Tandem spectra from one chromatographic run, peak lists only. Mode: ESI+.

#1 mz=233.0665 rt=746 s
++++ 50-100%: 105.0327
+++ 20-50%: 209.0736 215.0092
++ 5-20%: 221.0684 227.9689 191.0580 198.0168 211.0452 218.0680 160.9804 208.0584 209.2341 210.0027 168.9666 197.0140 217.0421 172.9644 106.0372 136.9304 192.9835 211.9450 165.9502 208.9730 222.0231

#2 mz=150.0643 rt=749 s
++++ 50-100%: 105.0344 150.0612
++ 5-20%: 99.0028 145.9810 95.0484 110.9486 122.0178 88.0137

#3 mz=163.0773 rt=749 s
++++ 50-100%: 163.0744 105.0332
++ 5-20%: 105.0539 108.9562 100.9635 131.0375 105.1254 135.9442 136.0381 139.9796 99.0454

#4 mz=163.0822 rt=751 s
++++ 50-100%: 105.0330
++ 5-20%: 140.9643 85.0266 119.0272 82.0727 150.9942 124.0831 117.0532

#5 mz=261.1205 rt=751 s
++++ 50-100%: 199.9241 77.0409 257.9066 105.0338 117.0487 143.1050 243.9341 245.9255
+++ 20-50%: 172.9485 257.1866 152.9362 190.9265

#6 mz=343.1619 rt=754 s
++++ 50-100%: 163.0755
+++ 20-50%: 105.0342
++ 5-20%: 164.0802
+ 0-5%: 106.0358

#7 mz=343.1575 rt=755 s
++++ 50-100%: 163.0752
++ 5-20%: 105.0337 164.0770
+ 0-5%: 288.0068 290.8934

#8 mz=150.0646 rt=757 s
++++ 50-100%: 105.0339 150.0632
++ 5-20%: 106.0339 88.0149 105.0095 146.9852 77.0384 102.9743 126.9994 95.9417 128.0197
+ 0-5%: 126.9730

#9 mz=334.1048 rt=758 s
++++ 50-100%: 149.0603
++ 5-20%: 150.0630
+ 0-5%: 105.0390 233.0787

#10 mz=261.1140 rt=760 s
++++ 50-100%: 230.8614 240.0387 215.0553 236.9372 236.9130
+++ 20-50%: 225.0603 136.9277 236.8542

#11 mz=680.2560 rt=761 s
++++ 50-100%: 365.1362
+++ 20-50%: 337.1067 366.1429
++ 5-20%: 338.1027 336.8319
+ 0-5%: 149.0597 95.0255 329.8951

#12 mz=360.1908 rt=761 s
++++ 50-100%: 163.0765
++ 5-20%: 164.0765 105.0341 291.1031 342.1183 338.9091 231.8601 184.9520 339.2214 314.8587 339.8765 258.8300 262.8743 105.0130 178.0715 278.8583 285.8988 313.8925 163.0479 344.1533 311.9972 272.8402 322.8785 234.9088 164.0277 249.8703
+ 0-5%: 277.0783 312.8862

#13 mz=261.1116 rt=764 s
++++ 50-100%: 261.1097
+++ 20-50%: 249.0547
++ 5-20%: 207.0544 230.0209 125.0843 154.9459 81.0333 214.9356 223.9659 213.9406 172.9496
+ 0-5%: 259.1038 202.9588 238.8803 251.7488

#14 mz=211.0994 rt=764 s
++++ 50-100%: 149.0583
+++ 20-50%: 105.0328
++ 5-20%: 150.0644 149.0132 113.9655 160.9541
+ 0-5%: 157.0812 174.9018 131.9746 181.9580 127.0870 143.9969 188.9228

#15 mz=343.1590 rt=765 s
++++ 50-100%: 163.0762
+++ 20-50%: 105.0339
++ 5-20%: 164.0771
+ 0-5%: 319.3659 320.3708 237.0000

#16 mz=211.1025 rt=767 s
++++ 50-100%: 149.0597
+++ 20-50%: 105.0335
++ 5-20%: 106.0377
+ 0-5%: 150.0604 176.9815 149.0354 158.9700 170.9093 188.9213 195.1241 143.9953 179.0055

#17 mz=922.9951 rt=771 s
++++ 50-100%: 789.9871 677.9700
+++ 20-50%: 247.9317 321.9304 565.9607 431.9450
++ 5-20%: 451.9585 790.9836 268.9217 566.9495 678.9649 342.9226 250.9143 543.9620 411.9475 254.9711 453.9560 319.9297 545.9554 322.9198 320.9177 175.9919 808.0042 245.9367 185.9524 675.9673 791.9852 433.9408 472.9450 792.5298 229.9193 317.9365 599.3346 545.9124 879.9805 154.9986

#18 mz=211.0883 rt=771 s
++++ 50-100%: 149.0601
+++ 20-50%: 105.0344
++ 5-20%: 150.0667
+ 0-5%: 160.9905 188.9269 209.0729 84.9605 176.9706 208.9387 193.1201 193.9072 121.1007 170.9164 186.9296

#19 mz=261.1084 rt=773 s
++++ 50-100%: 261.1098
++ 5-20%: 245.0548 243.0422
+ 0-5%: 171.0605 232.0470 118.9415 196.9224 238.9735 259.0789 225.1548 220.0074 98.9771 154.9476

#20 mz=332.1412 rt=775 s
++++ 50-100%: 149.0603
++ 5-20%: 150.0643 105.0338

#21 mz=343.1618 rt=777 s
++++ 50-100%: 163.0755
+++ 20-50%: 105.0331
++ 5-20%: 164.0790

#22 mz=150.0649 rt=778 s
++++ 50-100%: 105.0333 150.0638
+++ 20-50%: 106.0383
++ 5-20%: 146.0389 147.0287 123.0245 132.0014

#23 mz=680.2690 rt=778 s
++++ 50-100%: 365.1357 337.1026
++ 5-20%: 366.1409 338.1115
+ 0-5%: 365.0720 367.1466 105.0421 658.6027

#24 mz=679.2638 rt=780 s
++++ 50-100%: 365.1338
+++ 20-50%: 337.1032
++ 5-20%: 366.1392 338.1052

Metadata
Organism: Homo sapiens
Mass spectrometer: maXis
This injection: material: feces
Study: Danone fermentation study
